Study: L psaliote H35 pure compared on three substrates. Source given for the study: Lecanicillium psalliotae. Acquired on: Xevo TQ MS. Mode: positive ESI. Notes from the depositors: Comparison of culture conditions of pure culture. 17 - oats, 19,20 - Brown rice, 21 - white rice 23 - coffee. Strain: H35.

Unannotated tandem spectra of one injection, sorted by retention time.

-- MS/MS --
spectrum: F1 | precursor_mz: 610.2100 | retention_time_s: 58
221.077|119,221.092|126,266.982|112
267.002|272,281.048|373,355.068|999
356.053|124,356.077|263,358.070|118
402.971|104,422.020|320,489.064|154
549.871|159,593.151|104

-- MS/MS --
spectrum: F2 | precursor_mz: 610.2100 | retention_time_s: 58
123.113|119,172.106|119,221.081|232
221.095|118,267.000|343,281.046|258
281.065|110,285.012|91,355.069|999
356.073|232,357.061|220,368.451|114
429.970|96,544.928|175

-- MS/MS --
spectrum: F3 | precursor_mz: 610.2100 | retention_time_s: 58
221.094|280,266.998|142,281.050|260
355.073|999,356.078|135,357.059|71
382.091|79,449.457|83,450.081|109
450.986|71,466.434|91,488.175|88
502.160|96,511.738|68

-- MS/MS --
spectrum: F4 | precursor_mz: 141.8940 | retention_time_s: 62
53.047|106,54.009|67,55.040|61
60.987|117,61.922|74,85.047|41
100.953|52,102.014|999,120.024|65

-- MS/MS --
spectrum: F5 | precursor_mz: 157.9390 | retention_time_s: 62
97.967|378,102.093|359,105.072|410
106.988|999,116.980|897,141.110|435
143.038|692,144.020|820,146.070|692

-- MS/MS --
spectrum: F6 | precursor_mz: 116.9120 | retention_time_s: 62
102.010|999,102.017|464

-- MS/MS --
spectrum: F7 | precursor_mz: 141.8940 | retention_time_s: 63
60.986|35,102.013|999,103.017|63
103.957|168,120.027|96

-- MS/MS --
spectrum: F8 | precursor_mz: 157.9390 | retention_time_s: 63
91.054|275,102.008|465,105.078|480
106.998|290,116.978|724,117.012|221
119.081|999,120.028|293,131.091|500
143.050|362,144.093|224,156.085|655

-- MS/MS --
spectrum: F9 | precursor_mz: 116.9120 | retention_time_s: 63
91.055|113,91.063|354,102.012|999

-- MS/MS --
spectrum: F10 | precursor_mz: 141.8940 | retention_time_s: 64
59.930|53,60.983|44,60.989|88
99.966|31,100.956|93,102.015|999
103.016|39,103.056|32,103.957|225
115.047|34,120.026|35,124.034|42
128.039|42,128.067|73

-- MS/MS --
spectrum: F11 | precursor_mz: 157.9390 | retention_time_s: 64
79.000|194,84.959|218,88.979|218
105.072|194,116.026|351,116.975|634
116.983|999,120.024|218,131.045|206
131.089|255,134.072|218,139.018|242
143.084|364,145.099|279

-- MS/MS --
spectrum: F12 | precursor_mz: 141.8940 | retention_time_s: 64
60.986|210,61.943|32,62.925|34
78.996|30,98.961|36,100.957|96
102.014|999,102.952|36,103.021|56
103.055|45,103.958|211,117.073|105
128.064|111,131.946|32

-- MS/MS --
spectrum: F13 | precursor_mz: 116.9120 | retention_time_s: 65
90.035|250,102.015|999

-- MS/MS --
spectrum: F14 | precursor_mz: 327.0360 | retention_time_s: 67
54.999|94,98.985|999,172.862|228
174.998|107,202.867|264,215.024|264
222.851|86,246.859|321,257.126|85
271.149|172,312.178|172,313.178|86
320.383|207,325.123|99

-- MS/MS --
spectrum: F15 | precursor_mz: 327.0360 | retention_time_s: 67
80.978|65,85.096|171,98.983|999
172.868|154,202.874|258,207.026|61
240.064|61,246.856|111,246.868|125
247.865|107,271.150|181,280.979|288
311.058|61,312.180|176

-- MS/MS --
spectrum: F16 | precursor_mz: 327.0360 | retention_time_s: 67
98.985|999,172.862|60,177.024|59
201.068|56,202.870|194,215.025|101
218.899|93,240.883|145,246.860|207
268.879|90,271.151|131,280.975|83
280.991|83,289.153|79

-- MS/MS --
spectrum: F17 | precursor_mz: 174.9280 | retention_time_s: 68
72.987|93,78.999|138,88.982|85
92.102|60,93.978|47,96.959|51
99.942|51,106.993|628,109.039|81
116.977|999,131.083|39,137.967|37
158.004|459,163.943|82

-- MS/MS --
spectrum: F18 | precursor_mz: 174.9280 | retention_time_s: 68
72.988|193,78.997|98,88.978|44
93.976|39,106.994|912,116.975|999
116.983|389,117.982|97,131.078|45
137.988|54,149.063|52,149.096|50
158.002|596,158.072|43

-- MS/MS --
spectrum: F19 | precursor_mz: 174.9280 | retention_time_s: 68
72.987|116,78.998|62,96.934|43
104.989|38,106.994|411,107.996|44
114.017|131,116.977|999,117.119|49
130.008|129,131.029|38,131.088|59
137.983|39,158.003|500

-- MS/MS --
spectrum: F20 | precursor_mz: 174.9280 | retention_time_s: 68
60.986|33,72.986|47,78.998|105
88.984|31,92.061|63,96.963|102
106.992|450,107.072|77,116.977|999
117.979|41,137.967|34,137.989|45
158.001|426,159.094|43

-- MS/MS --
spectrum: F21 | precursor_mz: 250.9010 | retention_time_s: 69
80.947|502,96.958|999,147.065|396
166.926|528,168.964|521,192.983|557
192.997|515,193.009|995,193.905|398
204.955|509,213.111|396,234.004|591
242.279|490,245.736|823

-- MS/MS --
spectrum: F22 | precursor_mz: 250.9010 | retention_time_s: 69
80.977|203,98.986|354,105.036|174
149.014|367,149.922|154,152.112|177
160.956|554,179.111|147,183.019|238
190.906|132,193.008|999,194.999|156
204.949|419,213.025|378

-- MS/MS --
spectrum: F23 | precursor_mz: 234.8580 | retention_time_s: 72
128.958|80,129.077|171,149.094|91
150.971|121,155.029|100,173.037|171
192.972|175,193.002|230,193.929|260
193.974|221,194.952|999,195.929|159
199.150|89,219.099|180

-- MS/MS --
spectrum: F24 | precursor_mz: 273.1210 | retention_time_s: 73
188.906|444,192.961|213,193.011|664
194.962|217,206.914|316,215.087|203
231.045|203,234.909|999,234.927|338
235.164|282,239.092|374,245.235|227
256.147|477,256.173|241

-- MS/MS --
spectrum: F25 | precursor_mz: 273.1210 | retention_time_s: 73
135.088|262,144.915|168,160.911|194
169.037|145,186.902|203,188.895|276
188.906|999,192.958|168,206.914|501
206.925|374,234.906|220,234.919|226
235.177|252,257.095|218

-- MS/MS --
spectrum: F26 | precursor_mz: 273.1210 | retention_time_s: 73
144.919|285,149.978|304,168.925|198
186.924|216,188.908|999,193.009|609
206.913|316,215.089|194,234.916|390
235.169|275,255.175|209,256.145|207
257.100|454,257.132|195

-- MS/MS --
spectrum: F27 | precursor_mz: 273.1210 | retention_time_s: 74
144.916|153,149.973|145,188.908|999
190.013|198,192.987|186,193.007|266
206.916|384,207.919|183,234.911|970
235.166|504,256.154|145,256.177|386
257.105|176,257.156|155

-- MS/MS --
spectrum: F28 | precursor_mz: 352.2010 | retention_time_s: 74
104.995|552,147.095|533,210.031|999
216.273|447,226.870|466,228.069|923
235.107|485,267.009|542,271.154|600
282.166|554,282.939|571,289.016|762
310.950|824,312.170|666

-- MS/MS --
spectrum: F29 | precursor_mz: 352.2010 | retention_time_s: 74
197.049|401,227.067|293,229.982|427
253.064|340,264.935|612,268.095|386
271.137|288,282.157|618,310.943|999
311.936|365,312.178|591,317.099|416
319.149|535,337.020|339

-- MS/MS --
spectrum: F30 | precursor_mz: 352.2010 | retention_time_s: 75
222.962|328,233.827|306,248.860|639
264.942|804,265.007|425,268.099|392
271.145|573,274.072|328,282.158|999
310.951|313,312.167|666,319.150|269
320.146|327,335.096|618

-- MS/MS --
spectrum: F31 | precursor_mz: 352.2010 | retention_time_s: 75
211.146|327,249.057|450,254.935|351
264.934|882,271.150|339,274.035|385
282.165|712,282.943|355,295.006|274
296.985|286,302.198|321,305.094|298
310.944|999,312.167|392

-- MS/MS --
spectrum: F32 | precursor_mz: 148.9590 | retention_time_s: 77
60.987|174,77.041|195,78.998|354
80.094|219,86.020|667,88.981|472
93.035|252,110.120|227,121.025|186
122.953|215,130.011|999,132.102|264
133.000|325,133.044|248

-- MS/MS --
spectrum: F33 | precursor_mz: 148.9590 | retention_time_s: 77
60.987|102,78.997|99,84.045|31
86.021|158,88.011|161,88.983|453
89.081|54,90.988|245,92.054|31
92.947|37,119.042|52,121.029|253
124.038|52,130.011|999

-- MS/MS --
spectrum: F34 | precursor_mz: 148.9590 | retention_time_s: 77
60.985|179,65.042|59,78.991|861
78.998|415,86.018|315,88.982|168
102.012|70,105.036|119,107.041|113
111.118|48,115.994|62,121.026|231
121.096|106,130.007|999

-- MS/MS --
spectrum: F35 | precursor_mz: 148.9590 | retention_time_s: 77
78.998|595,81.004|65,86.017|142
88.980|457,93.035|102,94.040|68
102.014|105,105.030|154,107.060|65
121.033|260,130.009|999,131.011|86
132.998|132,142.966|62

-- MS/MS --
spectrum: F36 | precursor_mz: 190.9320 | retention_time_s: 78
63.943|98,110.947|96,113.959|122
124.046|122,133.006|115,133.062|95
135.003|194,148.036|119,149.023|999
149.962|123,149.976|102,150.978|168
167.977|171,172.041|119

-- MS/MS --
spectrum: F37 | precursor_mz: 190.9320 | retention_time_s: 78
109.952|252,111.940|400,112.944|149
116.971|159,123.960|287,124.972|346
132.988|274,134.996|416,135.005|272
147.016|154,149.018|611,149.027|999
150.021|173,168.971|279

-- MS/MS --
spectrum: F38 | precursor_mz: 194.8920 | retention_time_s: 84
77.932|74,78.995|109,106.993|268
107.056|50,111.988|78,112.023|55
113.014|44,116.976|999,153.010|55
158.003|416,161.117|71,178.003|97
178.047|48,181.064|72

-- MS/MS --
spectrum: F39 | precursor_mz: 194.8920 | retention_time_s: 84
78.999|66,106.992|311,113.966|70
115.038|71,116.976|999,152.873|40
155.975|37,157.001|35,157.999|247
158.010|157

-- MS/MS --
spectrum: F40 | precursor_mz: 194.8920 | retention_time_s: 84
72.987|160,78.999|84,106.992|579
109.029|71,111.981|149,113.963|84
116.977|999,135.999|52,141.058|82
155.974|66,157.994|160,158.005|457
169.050|50,176.040|98

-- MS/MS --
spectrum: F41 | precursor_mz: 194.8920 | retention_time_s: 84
72.983|151,72.990|76,78.992|55
94.964|49,106.993|613,110.958|56
111.988|81,113.965|65,114.994|149
116.976|999,124.963|49,138.067|77
155.973|111,158.002|433

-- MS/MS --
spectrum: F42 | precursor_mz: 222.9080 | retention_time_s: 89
56.940|73,97.968|999,105.034|100
137.964|207,141.955|346,141.992|93
142.046|92,158.960|106,180.970|115
183.936|114,187.020|70,197.086|80
207.008|110,207.032|224

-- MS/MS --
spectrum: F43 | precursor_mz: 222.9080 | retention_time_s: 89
93.072|141,97.969|999,107.083|63
124.898|76,137.965|169,138.966|83
138.978|130,141.960|292,142.906|127
165.012|79,182.970|68,207.032|286
208.032|78,210.998|70

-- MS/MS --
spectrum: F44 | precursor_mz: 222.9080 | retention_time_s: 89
96.938|124,97.969|999,107.084|112
113.020|116,123.072|215,137.968|136
141.941|149,141.960|412,166.960|139
183.929|225,183.943|142,204.944|155
206.039|147,207.030|482

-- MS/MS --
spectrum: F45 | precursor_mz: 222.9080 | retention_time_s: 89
93.073|264,95.089|332,97.963|577
97.974|999,98.084|469,105.039|256
137.965|653,141.936|295,141.955|950
183.023|381,184.961|512,206.040|665
207.033|362,208.038|281

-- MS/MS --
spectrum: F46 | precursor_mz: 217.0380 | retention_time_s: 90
62.051|438,113.055|577,115.980|529
123.995|521,133.921|510,147.974|489
155.065|397,155.077|748,158.961|377
160.997|540,161.094|409,180.885|449
199.044|553,201.044|999

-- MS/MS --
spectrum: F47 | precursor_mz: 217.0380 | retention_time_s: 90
69.073|232,112.049|500,130.990|261
134.007|203,141.012|999,153.016|192
155.069|180,156.076|383,157.047|244
158.003|435,159.021|163,183.023|221
183.936|877,201.046|631

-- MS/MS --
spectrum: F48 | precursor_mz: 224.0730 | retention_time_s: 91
93.068|174,97.971|999,98.967|184
100.932|146,105.034|196,137.963|203
141.958|689,165.051|135,183.933|127
192.979|203,206.031|257,207.035|363
208.035|184,209.015|113

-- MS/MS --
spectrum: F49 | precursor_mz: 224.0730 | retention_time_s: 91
97.969|999,98.971|94,113.962|106
113.971|75,137.962|99,139.032|137
141.933|100,141.958|531,142.906|244
165.014|87,165.056|108,182.975|71
183.924|118,207.031|215

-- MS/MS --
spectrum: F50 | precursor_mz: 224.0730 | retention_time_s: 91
96.933|154,97.968|999,99.969|216
121.059|136,137.966|83,138.966|178
141.959|397,142.904|154,165.061|83
183.024|163,183.932|235,197.095|98
207.031|238,208.030|101

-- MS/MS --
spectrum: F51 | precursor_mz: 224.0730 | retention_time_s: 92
80.058|98,96.958|127,97.969|999
99.970|94,137.962|269,138.972|99
141.957|531,142.905|175,165.008|183
182.962|103,183.936|203,187.021|94
206.033|108,207.034|343

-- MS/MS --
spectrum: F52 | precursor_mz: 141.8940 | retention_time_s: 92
77.038|30,98.958|41,102.014|999
120.022|38,122.967|59

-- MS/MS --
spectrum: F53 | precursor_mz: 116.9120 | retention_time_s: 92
59.072|321,61.013|280,91.053|812
93.031|264,102.012|603,115.057|999

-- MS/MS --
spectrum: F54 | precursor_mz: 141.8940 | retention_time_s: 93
60.980|33,60.986|201,99.967|51
100.962|68,102.012|999,102.073|68
102.961|39,103.955|57

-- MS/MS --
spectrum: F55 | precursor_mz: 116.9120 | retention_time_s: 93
58.064|309,60.989|231,102.007|236
103.055|999

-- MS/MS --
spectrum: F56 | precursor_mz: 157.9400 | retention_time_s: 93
63.003|379,90.868|266,95.024|424
102.093|560,105.067|333,106.998|341
114.996|272,128.058|272,129.069|620
131.098|347,142.079|272,143.054|471
145.064|999,146.074|772

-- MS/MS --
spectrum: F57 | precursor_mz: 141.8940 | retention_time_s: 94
60.984|116,60.990|123,80.945|95
100.958|325,101.961|45,102.015|999
103.016|43,103.959|128,117.071|50
123.971|76,125.953|53,128.054|56
128.065|67

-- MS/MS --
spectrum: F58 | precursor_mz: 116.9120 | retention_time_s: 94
58.066|216,102.012|999

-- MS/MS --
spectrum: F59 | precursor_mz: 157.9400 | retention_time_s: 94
79.000|365,88.980|509,91.055|268
93.072|474,98.989|328,102.016|365
103.054|383,105.067|999,116.975|361
120.025|267,120.969|310,121.066|492
131.085|547,141.074|273

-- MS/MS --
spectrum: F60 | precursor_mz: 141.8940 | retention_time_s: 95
60.986|204,102.014|999,103.056|35
107.923|35,115.055|41,117.054|47
120.028|111

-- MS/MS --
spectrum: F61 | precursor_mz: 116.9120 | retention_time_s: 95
93.036|218,93.064|92,98.984|115
100.074|97,102.013|999,115.056|103

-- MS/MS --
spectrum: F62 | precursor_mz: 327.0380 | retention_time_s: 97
92.015|140,98.985|999,172.865|174
173.872|89,246.859|350,246.875|100
246.903|96,250.917|89,269.033|114
271.148|137,274.941|129,280.980|230
310.986|125,312.178|88

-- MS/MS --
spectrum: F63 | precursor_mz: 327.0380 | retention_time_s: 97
98.984|999,153.868|93,170.002|106
172.862|172,202.875|205,243.120|100
246.863|293,251.000|91,269.041|116
271.151|222,280.981|211,283.040|176
286.039|96,288.046|119

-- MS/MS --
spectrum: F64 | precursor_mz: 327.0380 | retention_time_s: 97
98.985|999,170.870|90,172.860|147
174.991|87,187.963|89,202.872|110
246.863|227,248.001|88,269.033|134
269.094|163,269.978|109,271.148|384
280.987|89,312.171|161

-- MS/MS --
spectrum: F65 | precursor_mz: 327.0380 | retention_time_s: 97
80.974|92,98.985|999,105.037|82
172.864|139,181.054|84,189.979|91
202.872|338,209.973|98,215.019|71
246.865|226,250.138|95,271.149|181
292.958|95,312.179|227

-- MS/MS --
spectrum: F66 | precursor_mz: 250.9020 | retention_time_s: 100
59.936|593,96.861|866,98.989|336
109.096|376,125.100|400,143.909|701
149.021|487,166.919|348,192.978|599
193.009|999,212.036|362,213.011|515
234.039|423,240.110|602

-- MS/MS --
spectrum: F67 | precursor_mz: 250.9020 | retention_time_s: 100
98.984|210,105.035|443,132.072|288
143.985|227,176.962|148,192.982|159
193.008|999,194.011|292,204.950|306
206.045|184,207.969|162,209.041|247
212.956|155,235.134|198

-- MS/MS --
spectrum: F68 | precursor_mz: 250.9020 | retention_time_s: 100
83.051|392,98.988|490,105.035|212
150.017|201,158.975|286,168.008|282
189.939|204,192.976|175,193.007|999
193.907|666,204.947|215,211.027|171
213.032|216,214.103|209

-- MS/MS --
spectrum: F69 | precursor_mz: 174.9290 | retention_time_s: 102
60.990|104,72.984|50,72.990|53
88.991|116,106.993|457,115.032|52
116.977|999,123.958|81,129.077|55
133.101|52,137.987|47,158.003|486
158.169|43,165.145|80

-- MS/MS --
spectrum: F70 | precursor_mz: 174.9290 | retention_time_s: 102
72.987|85,78.997|153,88.981|35
93.981|40,96.961|31,97.048|72
104.994|35,106.993|425,116.036|31
116.977|999,137.968|30,149.042|63
158.002|329,159.002|42

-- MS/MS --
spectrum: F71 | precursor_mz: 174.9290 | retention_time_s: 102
72.988|119,78.999|95,88.985|78
94.971|33,104.993|39,106.993|431
109.967|110,116.977|999,124.043|42
158.005|280

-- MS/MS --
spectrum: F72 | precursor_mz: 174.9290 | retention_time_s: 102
60.986|35,63.003|43,72.987|96
78.997|77,106.992|407,115.033|43
116.976|999,119.053|31,130.008|57
135.049|37,137.963|46,140.027|34
158.004|278,159.079|33

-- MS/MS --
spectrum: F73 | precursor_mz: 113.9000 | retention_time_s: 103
79.050|262,98.984|999,98.994|312

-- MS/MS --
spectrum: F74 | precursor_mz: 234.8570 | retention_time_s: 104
97.888|270,133.947|451,140.948|270
149.016|266,150.966|754,155.034|275
157.062|341,189.047|312,193.008|295
193.930|249,193.952|517,194.942|547
194.958|999,220.174|280

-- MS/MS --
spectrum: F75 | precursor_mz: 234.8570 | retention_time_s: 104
93.067|150,150.965|264,153.116|179
164.982|159,166.959|147,176.956|216
179.110|224,192.971|366,192.999|148
193.933|319,194.953|999,196.004|365
200.044|150,210.988|159

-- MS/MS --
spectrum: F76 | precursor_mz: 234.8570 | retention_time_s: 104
123.077|162,146.966|109,148.983|117
149.025|157,150.967|157,151.919|237
189.026|114,192.974|568,193.007|216
194.954|999,195.923|245,207.118|109
215.051|144,217.146|205

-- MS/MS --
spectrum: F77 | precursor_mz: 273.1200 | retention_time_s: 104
97.107|244,130.876|161,144.007|294
159.972|153,177.073|144,185.107|369
188.907|999,190.943|161,193.008|370
206.126|183,206.916|574,215.044|158
217.858|153,234.915|660

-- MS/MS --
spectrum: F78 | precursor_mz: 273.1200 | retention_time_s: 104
144.917|154,173.098|363,188.908|999
190.945|280,193.959|167,206.914|304
214.926|206,215.046|157,215.090|221
234.910|752,235.167|425,254.028|191
257.095|282,257.187|167

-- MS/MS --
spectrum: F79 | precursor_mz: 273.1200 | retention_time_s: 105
149.976|108,183.027|108,187.037|185
187.913|115,188.907|999,193.004|346
193.013|114,193.966|170,194.947|118
206.916|449,234.909|361,235.172|161
255.172|433,256.149|208

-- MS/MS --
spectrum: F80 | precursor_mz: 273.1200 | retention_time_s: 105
144.917|136,149.971|129,171.055|213
188.907|999,190.938|138,206.918|448
231.050|132,234.914|392,235.164|144
235.179|191,235.916|142,255.179|209
256.150|144,257.122|125

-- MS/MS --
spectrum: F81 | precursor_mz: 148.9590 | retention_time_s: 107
59.914|93,78.997|294,86.020|116
88.980|79,88.988|139,93.030|134
100.126|139,107.103|98,111.972|77
116.039|102,121.029|239,130.008|999
145.176|77

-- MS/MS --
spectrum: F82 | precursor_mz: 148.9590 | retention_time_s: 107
60.985|44,78.995|143,86.018|66
88.979|334,93.040|86,102.009|75
105.032|220,107.088|46,110.072|44
121.028|81,121.093|70,130.008|999
130.033|60,133.018|44

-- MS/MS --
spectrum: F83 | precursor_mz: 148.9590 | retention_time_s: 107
78.991|49,78.999|188,88.983|262
97.008|71,102.013|34,105.032|79
119.035|34,121.028|312,122.031|32
130.009|999,132.009|34

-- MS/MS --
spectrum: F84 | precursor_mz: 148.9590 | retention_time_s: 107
74.092|52,78.999|99,86.020|89
88.984|226,89.985|44,94.068|54
102.017|94,105.035|202,121.031|220
122.034|67,130.008|999,130.066|88
133.053|126,136.067|46

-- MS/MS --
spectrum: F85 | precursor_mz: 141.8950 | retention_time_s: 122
53.904|96,102.014|999,103.024|64
119.103|66,120.020|100,132.869|76

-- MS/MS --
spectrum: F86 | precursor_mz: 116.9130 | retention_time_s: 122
59.072|333,61.014|178,88.023|176
102.012|999,105.060|416,115.051|458

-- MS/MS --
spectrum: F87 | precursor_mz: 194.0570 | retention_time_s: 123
99.049|271,107.049|456,108.971|277
113.019|491,133.926|214,134.994|251
135.008|310,135.049|999,153.009|219
153.110|202,154.977|328,154.996|387
155.030|248,177.039|214

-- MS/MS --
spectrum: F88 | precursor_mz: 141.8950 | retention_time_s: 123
60.987|285,102.014|999,103.016|62
103.053|39,103.957|32,103.982|50
115.053|52,120.024|75,127.056|42
128.062|85

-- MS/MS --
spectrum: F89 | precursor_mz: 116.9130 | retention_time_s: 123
102.010|999

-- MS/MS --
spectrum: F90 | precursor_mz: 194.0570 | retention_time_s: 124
96.968|281,107.052|347,108.971|176
111.980|131,113.960|200,124.967|181
134.994|247,135.044|999,135.114|133
154.998|143,155.033|418,156.986|151
157.005|176,170.101|128

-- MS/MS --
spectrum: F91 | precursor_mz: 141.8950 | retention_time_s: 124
60.987|102,102.013|999,102.960|50
103.962|45,127.055|61
